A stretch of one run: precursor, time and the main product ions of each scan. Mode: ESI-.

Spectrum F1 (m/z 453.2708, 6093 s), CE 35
moz = { 200.840, 407.368, 408.348, 435.221, 436.251, 439.176 };
h = { 4, 100, 40, 9, 2, 1 };

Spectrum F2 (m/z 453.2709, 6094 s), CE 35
moz = { 407.348, 435.209 };
h = { 100, 4 };

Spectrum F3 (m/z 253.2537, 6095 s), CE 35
moz = { 85.037, 183.152, 209.122, 223.235, 225.254, 231.189, 235.121 };
h = { 1, 1, 4, 4, 100, 1, 16 };

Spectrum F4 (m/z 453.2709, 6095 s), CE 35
moz = { 200.835, 407.347, 408.356, 409.404, 435.251, 436.253 };
h = { 4, 100, 51, 1, 10, 2 };

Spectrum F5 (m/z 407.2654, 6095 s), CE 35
moz = { 389.376, 390.331 };
h = { 100, 54 };

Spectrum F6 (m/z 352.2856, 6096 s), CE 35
moz = { 171.044, 183.116, 184.116, 237.220, 241.218, 243.091, 253.098, 257.274, 259.158, 282.285, 283.236, 285.301, 291.299, 295.310, 306.206, 308.327, 309.289, 311.353, 317.131, 325.288, 335.262, 337.323 };
h = { 1, 1, 2, 1, 2, 1, 1, 1, 11, 2, 2, 1, 3, 1, 2, 11, 19, 2, 5, 3, 100, 12 };

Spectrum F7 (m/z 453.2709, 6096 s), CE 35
moz = { 200.894, 407.392, 408.356, 435.171, 436.313, 439.184 };
h = { 3, 100, 38, 9, 2, 1 };

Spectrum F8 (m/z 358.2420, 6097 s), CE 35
moz = { 247.157, 248.205, 263.201, 271.228, 280.299, 323.343, 339.234, 340.253, 341.293, 342.217, 342.919 };
h = { 6, 2, 1, 1, 100, 1, 23, 8, 10, 3, 1 };

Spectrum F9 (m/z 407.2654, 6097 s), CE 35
moz = { 389.371, 390.335 };
h = { 100, 50 };

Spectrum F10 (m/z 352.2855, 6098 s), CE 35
moz = { 170.180, 182.915, 239.106, 241.160, 257.181, 259.298, 265.149, 283.306, 290.358, 291.224, 297.233, 307.093, 309.352, 311.153, 317.253, 325.262, 333.328, 334.335, 335.331, 337.308, 338.139 };
h = { 2, 1, 1, 2, 1, 15, 2, 1, 1, 5, 2, 3, 20, 2, 7, 2, 1, 13, 100, 26, 1 };

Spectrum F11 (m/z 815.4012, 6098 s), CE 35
moz = { 374.443, 473.374, 523.235, 551.934, 552.572, 596.336, 644.546, 709.487, 742.048, 753.403, 756.084, 759.725, 771.416 };
h = { 1, 6, 8, 2, 4, 47, 1, 11, 1, 39, 1, 2, 100 };

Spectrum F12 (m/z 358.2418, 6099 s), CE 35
moz = { 247.254, 248.202, 255.194, 280.320, 339.311, 340.301, 341.286, 342.340 };
h = { 4, 2, 2, 100, 17, 6, 7, 2 };

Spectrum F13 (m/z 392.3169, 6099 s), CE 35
moz = { 130.057, 338.355, 373.287, 374.339, 375.459, 376.354 };
h = { 100, 1, 5, 23, 2, 2 };

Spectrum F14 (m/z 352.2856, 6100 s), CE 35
moz = { 197.013, 240.090, 259.295, 263.970, 265.268, 269.282, 273.274, 285.279, 294.008, 299.043, 307.383, 308.321, 309.233, 317.316, 333.298, 335.262, 336.255, 337.307 };
h = { 3, 1, 16, 1, 2, 1, 2, 3, 1, 1, 1, 9, 22, 1, 1, 100, 3, 23 };

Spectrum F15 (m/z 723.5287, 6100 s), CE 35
moz = { 315.166, 383.329, 525.354, 539.562, 548.507, 566.887, 617.003, 639.254, 640.838, 648.887, 649.631, 655.728, 663.599, 669.407, 676.376, 677.289, 678.049, 679.352, 687.201, 704.757, 705.641, 708.324 };
h = { 100, 12, 14, 18, 9, 9, 8, 16, 12, 9, 10, 78, 16, 24, 12, 47, 11, 15, 10, 79, 87, 14 };

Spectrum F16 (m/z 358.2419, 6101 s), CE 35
moz = { 120.035, 187.201, 245.272, 247.208, 248.094, 255.246, 257.314, 263.299, 264.203, 267.264, 271.315, 286.169, 297.276, 298.739, 315.219, 323.292, 324.371, 339.259, 340.319, 341.351, 342.298, 343.145 };
h = { 2, 1, 1, 24, 6, 14, 1, 8, 2, 1, 5, 1, 2, 3, 2, 3, 2, 100, 41, 32, 11, 2 };

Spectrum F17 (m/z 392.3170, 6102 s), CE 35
moz = { 130.064, 374.350, 375.270 };
h = { 100, 12, 3 };

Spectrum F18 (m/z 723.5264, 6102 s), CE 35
moz = { 253.223, 297.354, 315.140, 387.458, 417.378, 459.491, 493.465, 513.688, 581.937, 647.354, 649.976, 655.640, 660.926, 662.578, 669.644, 677.156, 679.008, 679.621, 686.449, 704.884, 706.007, 706.784 };
h = { 80, 21, 71, 100, 8, 14, 12, 8, 8, 8, 9, 64, 11, 11, 17, 24, 10, 16, 9, 41, 24, 9 };

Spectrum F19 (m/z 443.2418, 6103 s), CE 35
moz = { 130.097, 179.124, 271.150, 286.974, 335.345, 349.377, 353.328, 355.217, 358.365, 367.088, 380.438, 381.182, 385.349, 387.445, 389.375, 390.684, 396.211, 399.383, 407.374, 408.123, 415.380, 425.430 };
h = { 19, 10, 4, 4, 4, 4, 14, 10, 7, 3, 6, 5, 4, 100, 9, 3, 6, 38, 14, 3, 5, 50 };

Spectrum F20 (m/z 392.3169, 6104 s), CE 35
moz = { 129.997, 348.378, 373.302, 374.273, 375.375, 376.354 };
h = { 100, 18, 6, 10, 4, 2 };

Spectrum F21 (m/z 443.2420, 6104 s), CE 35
moz = { 130.028, 281.338, 309.227, 313.326, 335.301, 336.684, 337.351, 353.260, 355.346, 369.409, 371.243, 387.382, 388.426, 389.400, 397.241, 398.428, 407.340, 409.271, 412.469, 415.207, 424.352, 425.366 };
h = { 34, 9, 8, 6, 13, 6, 8, 33, 8, 11, 9, 100, 12, 13, 9, 39, 39, 8, 12, 7, 16, 62 };

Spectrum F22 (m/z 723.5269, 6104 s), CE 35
moz = { 253.262, 297.320, 315.084, 387.364, 403.325, 431.344, 437.845, 455.393, 469.471, 475.669, 578.500, 613.230, 648.720, 651.627, 655.686, 663.113, 668.392, 677.550, 679.508, 704.844, 705.707, 706.617 };
h = { 43, 17, 61, 100, 9, 6, 6, 7, 6, 5, 5, 8, 5, 11, 18, 6, 6, 19, 7, 19, 6, 5 };

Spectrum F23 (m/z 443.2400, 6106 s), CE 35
moz = { 255.150, 277.245, 279.076, 283.271, 327.256, 335.372, 337.195, 339.210, 353.284, 355.272, 368.431, 371.192, 375.074, 381.098, 387.340, 388.077, 389.107, 397.832, 399.398, 407.434, 424.455, 425.366 };
h = { 6, 7, 8, 6, 6, 15, 19, 6, 27, 12, 6, 12, 11, 10, 100, 10, 32, 22, 48, 18, 24, 50 };

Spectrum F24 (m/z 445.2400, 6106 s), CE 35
moz = { 179.037, 193.134, 275.143, 334.839, 336.103, 337.369, 339.313, 343.015, 373.180, 383.334, 389.375, 390.664, 399.440, 400.346, 401.421, 407.347, 408.403, 409.398, 417.496, 426.494, 427.513, 429.396 };
h = { 11, 17, 11, 18, 15, 34, 17, 10, 16, 64, 23, 20, 13, 23, 100, 33, 25, 16, 15, 36, 88, 13 };

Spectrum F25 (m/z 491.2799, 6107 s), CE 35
moz = { 219.163, 233.226, 241.191, 243.137, 247.128, 248.166, 356.187, 357.265, 358.290, 380.700, 381.449, 382.461, 421.366, 423.398, 453.556, 454.299, 455.243, 456.244, 472.522, 473.396, 474.465, 475.432 };
h = { 3, 8, 8, 40, 100, 6, 25, 36, 3, 3, 7, 4, 3, 3, 3, 19, 55, 47, 8, 27, 3, 2 };

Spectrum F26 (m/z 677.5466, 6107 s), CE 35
moz = { 313.369, 394.883, 479.221, 495.367, 521.448, 533.693, 561.086, 578.883, 593.178, 605.551, 609.366, 613.165, 615.647, 619.496, 621.365, 623.459, 631.369, 633.823, 641.280, 647.386, 658.517, 659.774 };
h = { 14, 16, 25, 9, 15, 10, 18, 8, 36, 30, 15, 52, 72, 100, 16, 11, 42, 80, 43, 11, 13, 95 };

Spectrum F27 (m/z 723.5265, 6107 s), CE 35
moz = { 297.254, 298.261, 315.197, 316.235, 339.410, 388.475, 395.140, 429.370, 550.820, 576.533, 600.750, 652.591, 655.577, 663.599, 673.837, 677.439, 678.348, 686.530, 687.991, 688.761, 706.341, 707.197 };
h = { 61, 32, 68, 27, 31, 90, 35, 24, 33, 25, 23, 43, 23, 29, 30, 32, 59, 23, 32, 27, 100, 53 };

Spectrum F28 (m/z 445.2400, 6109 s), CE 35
moz = { 297.281, 335.199, 352.196, 353.367, 355.355, 357.385, 359.399, 372.239, 373.352, 381.120, 383.456, 387.385, 388.382, 389.264, 390.455, 397.651, 400.449, 401.423, 407.287, 409.395, 426.845, 427.454 };
h = { 17, 36, 21, 46, 22, 27, 26, 21, 21, 17, 65, 38, 86, 24, 23, 19, 89, 100, 45, 68, 64, 77 };

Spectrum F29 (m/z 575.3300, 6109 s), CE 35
moz = { 216.966, 253.100, 259.108, 277.223, 278.187, 338.317, 409.442, 449.333, 460.720, 467.715, 503.482, 507.222, 519.480, 520.450, 521.423, 529.430, 531.307, 538.745, 539.398, 556.101, 556.786, 557.589 };
h = { 1, 2, 2, 95, 1, 2, 7, 2, 1, 1, 2, 1, 87, 100, 51, 2, 2, 3, 32, 2, 4, 7 };

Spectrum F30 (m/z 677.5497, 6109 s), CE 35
moz = { 243.258, 361.448, 393.319, 395.347, 419.384, 519.546, 545.373, 591.526, 609.668, 612.920, 615.770, 617.854, 619.507, 623.593, 631.147, 631.802, 633.562, 639.723, 641.352, 658.575, 659.707, 660.617 };
h = { 11, 12, 11, 11, 10, 13, 12, 11, 13, 13, 47, 10, 100, 21, 15, 11, 32, 9, 37, 21, 96, 10 };

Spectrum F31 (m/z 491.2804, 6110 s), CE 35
moz = { 233.155, 241.240, 243.132, 247.223, 248.139, 356.308, 357.292, 381.396, 382.372, 421.208, 423.390, 429.272, 433.451, 445.804, 447.434, 454.182, 455.238, 456.312, 472.690, 473.448, 474.335, 475.423 };
h = { 8, 7, 52, 100, 10, 30, 34, 25, 4, 6, 5, 5, 4, 4, 11, 30, 79, 79, 9, 28, 4, 6 };

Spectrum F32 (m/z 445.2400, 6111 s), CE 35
moz = { 171.971, 227.222, 261.051, 297.125, 298.722, 313.348, 315.331, 355.343, 372.206, 376.430, 383.439, 388.331, 389.325, 397.680, 400.321, 401.440, 407.421, 408.350, 409.417, 416.389, 426.345, 427.360 };
h = { 10, 9, 13, 9, 17, 8, 12, 15, 8, 17, 11, 71, 38, 10, 35, 100, 53, 25, 27, 10, 44, 58 };

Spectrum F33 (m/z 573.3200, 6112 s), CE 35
moz = { 504.136, 519.449, 529.431, 555.573 };
h = { 1, 100, 2, 2 };

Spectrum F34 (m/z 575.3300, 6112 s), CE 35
moz = { 217.026, 221.039, 259.325, 277.208, 338.298, 376.292, 409.404, 457.045, 461.527, 485.652, 489.434, 503.432, 507.533, 519.464, 520.478, 521.479, 531.306, 537.169, 539.379, 556.389, 557.400, 558.299 };
h = { 2, 1, 2, 55, 2, 1, 3, 1, 7, 1, 2, 1, 3, 100, 92, 55, 4, 2, 22, 5, 9, 1 };

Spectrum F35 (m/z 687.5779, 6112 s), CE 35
moz = { 255.271, 381.057, 551.230, 619.221, 627.099, 641.677, 643.526, 651.549, 669.283 };
h = { 1, 1, 2, 10, 1, 100, 2, 2, 5 };

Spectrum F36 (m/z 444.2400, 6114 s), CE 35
moz = { 242.102, 319.316, 338.388, 353.391, 365.238, 371.166, 375.206, 376.315, 383.675, 387.233, 388.406, 389.442, 397.302, 398.443, 399.414, 400.446, 407.158, 408.159, 409.293, 415.412, 425.450, 426.316 };
h = { 20, 17, 16, 18, 17, 24, 18, 35, 19, 100, 57, 44, 16, 22, 95, 22, 33, 27, 22, 20, 55, 35 };

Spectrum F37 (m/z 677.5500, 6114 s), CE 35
moz = { 299.910, 395.478, 408.276, 413.451, 509.543, 521.505, 587.044, 595.616, 609.542, 613.233, 615.744, 619.706, 629.480, 631.383, 633.199, 634.027, 641.245, 641.884, 645.273, 649.536, 659.363, 662.167 };
h = { 20, 26, 26, 15, 13, 14, 15, 14, 11, 27, 86, 52, 20, 77, 69, 25, 51, 15, 19, 16, 100, 13 };

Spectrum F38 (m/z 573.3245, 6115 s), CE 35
moz = { 504.192, 505.582, 519.448, 536.935, 555.530 };
h = { 1, 1, 100, 1, 3 };

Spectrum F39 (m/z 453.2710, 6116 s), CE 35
moz = { 407.356, 435.065 };
h = { 100, 5 };

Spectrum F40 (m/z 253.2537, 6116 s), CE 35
moz = { 209.070, 211.263, 235.287, 237.287, 238.244 };
h = { 4, 2, 12, 100, 1 };

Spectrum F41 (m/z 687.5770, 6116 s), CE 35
moz = { 295.212, 619.433, 641.684, 643.519, 669.441 };
h = { 1, 10, 100, 2, 2 };

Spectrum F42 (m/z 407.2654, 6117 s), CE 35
moz = { 389.375, 390.375 };
h = { 100, 53 };

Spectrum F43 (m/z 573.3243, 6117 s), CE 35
moz = { 504.470, 519.513, 528.404, 529.387, 554.411, 555.274 };
h = { 2, 100, 1, 2, 1, 3 };

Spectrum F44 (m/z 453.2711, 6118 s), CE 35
moz = { 407.336, 435.239 };
h = { 100, 6 };

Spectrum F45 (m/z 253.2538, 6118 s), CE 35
moz = { 183.058, 195.010, 197.081, 209.188, 211.149, 213.007, 235.253, 237.210, 247.229 };
h = { 1, 1, 1, 8, 2, 1, 20, 100, 1 };

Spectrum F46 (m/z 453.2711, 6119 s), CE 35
moz = { 200.876, 391.419, 407.362, 408.377, 409.389, 417.401, 435.152, 435.840, 439.332 };
h = { 7, 3, 100, 62, 1, 1, 8, 4, 1 };

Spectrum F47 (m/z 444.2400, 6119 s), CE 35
moz = { 299.141, 301.198, 353.237, 354.238, 365.241, 366.414, 375.219, 376.348, 382.355, 387.358, 388.458, 399.396, 400.288, 401.182, 407.358, 408.405, 409.435, 415.466, 416.394, 425.379, 426.501, 428.240 };
h = { 12, 14, 14, 30, 25, 15, 27, 17, 18, 100, 26, 85, 68, 11, 51, 65, 35, 22, 19, 100, 20, 12 };

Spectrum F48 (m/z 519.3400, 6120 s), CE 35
moz = { 178.808, 237.002, 249.227, 265.055, 266.169, 357.174, 371.407, 395.235, 456.345, 463.434, 465.467, 473.361, 475.392, 476.442, 477.382, 483.144, 490.690, 499.424, 501.401, 502.462, 503.382, 504.395 };
h = { 1, 1, 1, 13, 4, 1, 1, 2, 1, 15, 17, 1, 38, 12, 2, 3, 1, 2, 100, 35, 40, 18 };

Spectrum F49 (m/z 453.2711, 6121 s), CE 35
moz = { 407.312, 416.418, 435.313 };
h = { 100, 1, 5 };

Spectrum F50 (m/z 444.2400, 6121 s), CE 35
moz = { 179.958, 255.225, 355.308, 356.311, 365.321, 370.336, 376.249, 381.460, 383.390, 386.352, 387.435, 388.473, 397.427, 399.310, 401.386, 407.464, 408.429, 409.455, 412.495, 425.179, 426.437, 428.104 };
h = { 7, 8, 7, 8, 7, 8, 7, 7, 6, 7, 62, 20, 13, 100, 7, 40, 19, 9, 7, 28, 6, 10 };

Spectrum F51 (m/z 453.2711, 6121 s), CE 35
moz = { 200.907, 391.450, 392.420, 407.323, 408.349, 416.206, 417.514, 419.406, 435.293, 436.276, 439.361 };
h = { 14, 2, 1, 97, 100, 3, 2, 3, 13, 5, 3 };

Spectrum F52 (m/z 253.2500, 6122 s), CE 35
moz = { 94.980, 123.065, 154.844, 176.984, 183.160, 185.041, 190.960, 197.218, 209.207, 210.011, 211.212, 225.272, 231.085, 235.218, 237.152, 238.007 };
h = { 1, 2, 2, 2, 2, 1, 3, 3, 16, 2, 4, 49, 2, 31, 100, 1 };

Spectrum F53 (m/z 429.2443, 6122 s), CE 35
moz = { 178.911, 259.157, 263.286, 281.344, 287.181, 292.233, 313.235, 320.397, 325.401, 339.323, 341.285, 343.367, 345.333, 364.392, 370.650, 384.379, 385.314, 391.459, 393.329, 410.288, 411.355, 414.295 };
h = { 8, 6, 17, 12, 6, 6, 7, 58, 13, 85, 100, 8, 6, 38, 29, 11, 14, 9, 33, 12, 48, 11 };

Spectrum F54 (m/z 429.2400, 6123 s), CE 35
moz = { 172.904, 175.928, 242.026, 263.037, 277.033, 281.245, 337.227, 339.350, 341.289, 343.210, 357.371, 361.260, 364.312, 370.328, 371.337, 383.398, 385.469, 392.834, 393.452, 411.422, 413.120, 414.238 };
h = { 9, 7, 13, 13, 10, 8, 18, 100, 85, 29, 29, 8, 12, 59, 34, 9, 12, 11, 50, 50, 22, 16 };

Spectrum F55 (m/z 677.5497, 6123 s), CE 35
moz = { 335.271, 419.299, 431.159, 517.131, 531.272, 534.329, 549.221, 590.839, 607.895, 613.292, 615.730, 618.189, 620.578, 632.070, 633.412, 634.863, 642.003, 642.983, 648.714, 659.606, 660.596, 661.277 };
h = { 15, 12, 17, 19, 15, 16, 15, 14, 17, 18, 79, 61, 14, 22, 48, 26, 60, 34, 19, 100, 81, 39 };

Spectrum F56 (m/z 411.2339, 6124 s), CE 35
moz = { 213.059, 281.340, 293.342, 309.132, 321.144, 325.333, 339.306, 341.256, 342.827, 347.361, 349.323, 353.102, 357.329, 366.392, 367.212, 374.927, 382.414, 391.293, 392.335, 393.416, 394.339, 396.372 };
h = { 3, 6, 3, 4, 2, 4, 100, 2, 2, 2, 3, 6, 27, 6, 15, 4, 3, 4, 50, 47, 4, 4 };

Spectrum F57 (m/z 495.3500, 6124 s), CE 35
moz = { 243.111, 325.238, 347.339, 375.202, 377.360, 384.428, 385.370, 431.061, 433.667, 436.194, 437.414, 450.682, 451.466, 457.283, 458.271, 459.241, 463.423, 476.250, 477.418, 478.502, 479.153, 480.532 };
h = { 10, 10, 11, 9, 11, 19, 19, 20, 17, 23, 55, 17, 34, 100, 43, 86, 11, 32, 95, 26, 31, 10 };

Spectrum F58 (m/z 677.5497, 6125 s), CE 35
moz = { 219.069, 271.315, 295.167, 353.242, 354.367, 478.959, 519.255, 520.555, 525.647, 559.634, 576.637, 594.355, 616.736, 617.669, 619.579, 625.460, 633.219, 635.529, 643.444, 660.628, 661.579, 662.730 };
h = { 19, 27, 18, 20, 9, 11, 12, 10, 21, 18, 16, 9, 22, 49, 15, 16, 14, 19, 20, 41, 100, 17 };

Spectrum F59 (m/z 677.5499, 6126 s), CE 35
moz = { 305.169, 353.323, 429.496, 498.359, 508.732, 554.144, 555.235, 567.230, 569.157, 597.800, 615.705, 616.368, 620.577, 624.293, 631.621, 634.307, 635.279, 642.283, 643.205, 659.804, 660.556, 661.767 };
h = { 18, 37, 23, 14, 43, 19, 20, 18, 29, 20, 100, 15, 75, 27, 37, 61, 31, 36, 29, 30, 98, 25 };

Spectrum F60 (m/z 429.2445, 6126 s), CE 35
moz = { 163.977, 179.045, 232.172, 320.338, 321.318, 325.335, 337.250, 339.363, 341.293, 343.237, 349.375, 357.395, 364.349, 367.280, 369.813, 371.403, 383.258, 389.776, 393.258, 399.333, 411.469, 414.320 };
h = { 9, 9, 8, 88, 20, 9, 6, 100, 63, 10, 6, 23, 22, 11, 20, 10, 13, 7, 15, 5, 73, 11 };

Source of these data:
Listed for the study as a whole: food metagenome, blank sample
Acquired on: LTQ-FT (Thermo Fisher Scientific)
This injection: food: Pork sausage Vienna; organism: food metagenome
Data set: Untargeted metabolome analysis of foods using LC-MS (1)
